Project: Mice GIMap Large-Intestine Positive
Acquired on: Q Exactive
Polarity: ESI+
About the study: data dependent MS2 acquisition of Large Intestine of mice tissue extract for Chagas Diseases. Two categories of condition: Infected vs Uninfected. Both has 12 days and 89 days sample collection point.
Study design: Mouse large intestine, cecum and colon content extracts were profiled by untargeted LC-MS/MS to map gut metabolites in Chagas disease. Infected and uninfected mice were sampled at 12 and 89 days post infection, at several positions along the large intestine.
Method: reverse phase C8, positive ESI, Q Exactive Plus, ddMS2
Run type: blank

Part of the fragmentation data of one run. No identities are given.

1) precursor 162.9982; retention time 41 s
Mass	rel_int
69.034	3
80.945	45
81.034	2
84.960	4
93.070	2
97.008	2
98.956	15
99.044	2
106.065	2
107.049	2
107.085	2
116.966	50
117.055	3
117.070	1
128.951	2
130.065	3
132.081	2
133.008	3
139.982	100
140.030	1
145.008	4
151.018	2

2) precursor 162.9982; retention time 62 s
Mass	rel_int
69.034	3
78.997	2
79.054	2
80.945	46
81.034	2
84.960	4
91.054	1
93.070	2
97.008	3
98.956	17
99.044	2
107.085	2
115.954	1
116.966	49
117.055	2
121.101	1
130.065	2
132.081	3
133.008	2
139.982	100
145.008	4
151.018	2

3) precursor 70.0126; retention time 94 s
Mass	rel_int
56.965	100
67.510	25
68.050	26

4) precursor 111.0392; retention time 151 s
Mass	rel_int
55.055	3
57.935	2
68.050	2
72.937	2
77.999	3
78.999	9
83.049	2
87.004	14
88.004	100
94.029	2
97.010	28
98.961	3
99.013	4
100.014	2

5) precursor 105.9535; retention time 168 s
Mass	rel_int
60.045	30
64.927	100
65.039	3
70.065	2
71.998	2
88.040	3
88.076	2
89.042	7
96.044	4
105.954	3

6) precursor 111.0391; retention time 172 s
Mass	rel_int
55.055	1
57.935	2
69.045	1
69.994	1
72.937	3
77.999	2
78.999	7
83.049	1
83.060	2
87.004	7
88.004	100
90.008	1
91.006	1
97.010	31
98.962	1
99.013	6
100.012	4

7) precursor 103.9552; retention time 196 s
Mass	rel_int
58.065	60
60.081	100
62.929	74

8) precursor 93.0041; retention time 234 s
Mass	rel_int
66.034	100
75.995	14
87.034	10
91.054	23

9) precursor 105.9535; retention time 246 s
Mass	rel_int
60.045	19
64.928	100
72.053	4

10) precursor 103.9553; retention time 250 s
Mass	rel_int
58.066	19
60.081	100
62.929	38

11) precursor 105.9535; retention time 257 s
Mass	rel_int
60.045	7
64.927	100
96.067	4

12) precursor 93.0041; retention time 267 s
Mass	rel_int
52.019	13
66.034	100
91.054	13

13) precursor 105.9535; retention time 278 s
Mass	rel_int
60.045	10
64.928	100
67.996	4
79.029	9

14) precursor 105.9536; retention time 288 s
Mass	rel_int
60.045	15
64.927	100
79.029	21
79.054	4

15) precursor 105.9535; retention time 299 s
Mass	rel_int
60.045	9
64.927	100
79.029	18

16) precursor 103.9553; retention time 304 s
Mass	rel_int
58.065	22
60.081	100
62.929	33
86.097	3

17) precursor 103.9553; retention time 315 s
Mass	rel_int
58.065	20
60.081	100
62.929	40
86.096	9

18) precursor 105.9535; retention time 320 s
Mass	rel_int
53.918	6
60.045	9
64.927	100
79.029	17

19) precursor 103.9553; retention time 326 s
Mass	rel_int
58.065	30
60.081	100
62.929	58
86.096	7

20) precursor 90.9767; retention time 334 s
Mass	rel_int
62.982	15
65.039	14
73.084	100
90.977	8

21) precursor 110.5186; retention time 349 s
Mass	rel_int
63.058	1
72.937	10
75.967	1
77.999	31
78.999	3
87.004	100
88.004	47
90.008	1
90.948	2
96.009	5
97.010	15
99.013	6
106.015	1

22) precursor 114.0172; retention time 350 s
Mass	rel_int
69.070	1
72.937	53
72.990	1
80.931	2
81.996	43
90.948	7
91.001	100
100.006	3
103.011	1
114.017	6

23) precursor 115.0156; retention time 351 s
Mass	rel_int
72.937	2
82.928	2
82.994	48
91.001	2
92.000	100
95.004	2
97.006	1
101.005	3
103.011	1
104.008	6
115.016	4

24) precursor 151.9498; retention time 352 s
Mass	rel_int
69.994	3
78.999	16
88.004	100
91.009	2
95.060	1
97.010	22
98.961	2
100.015	4
107.049	2
107.960	10
110.060	1
111.020	70
113.964	2
115.964	42
116.972	5
120.026	2
129.020	1
133.975	21
134.061	1
138.980	9
139.988	2

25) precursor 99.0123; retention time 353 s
Mass	rel_int
56.050	72
82.065	100

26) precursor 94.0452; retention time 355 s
Mass	rel_int
62.024	20
71.029	100
80.034	12
82.014	7
83.038	4
94.045	4

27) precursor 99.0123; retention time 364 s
Mass	rel_int
56.050	29
57.045	37
71.049	37
71.060	100
82.029	28
82.065	41

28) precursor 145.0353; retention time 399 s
Mass	rel_int
60.987	2
62.929	42
71.049	3
78.997	2
80.940	1
81.034	1
84.960	1
97.008	2
99.044	9
103.956	28
104.009	2
121.966	100
122.019	25
127.039	2
131.962	3
145.036	1

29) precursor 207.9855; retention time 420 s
Mass	rel_int
55.935	4
72.081	3
72.937	11
84.081	3
84.960	23
110.060	3
112.076	4
113.964	4
120.081	11
121.065	3
134.096	4
139.977	4
156.975	15
162.055	42
162.092	5
174.985	41
180.103	3
184.920	14
184.953	15
184.969	100
190.086	9
207.985	10

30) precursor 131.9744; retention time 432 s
Mass	rel_int
60.987	1
69.070	5
72.937	1
78.997	2
80.993	3
86.096	100
87.044	2
90.903	67
97.008	2
99.003	10
104.009	2
108.914	5
122.019	22

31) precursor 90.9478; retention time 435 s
Mass	rel_int
56.965	100
61.008	1
70.013	8
72.937	8
73.084	3
79.018	14
88.023	3
90.948	2
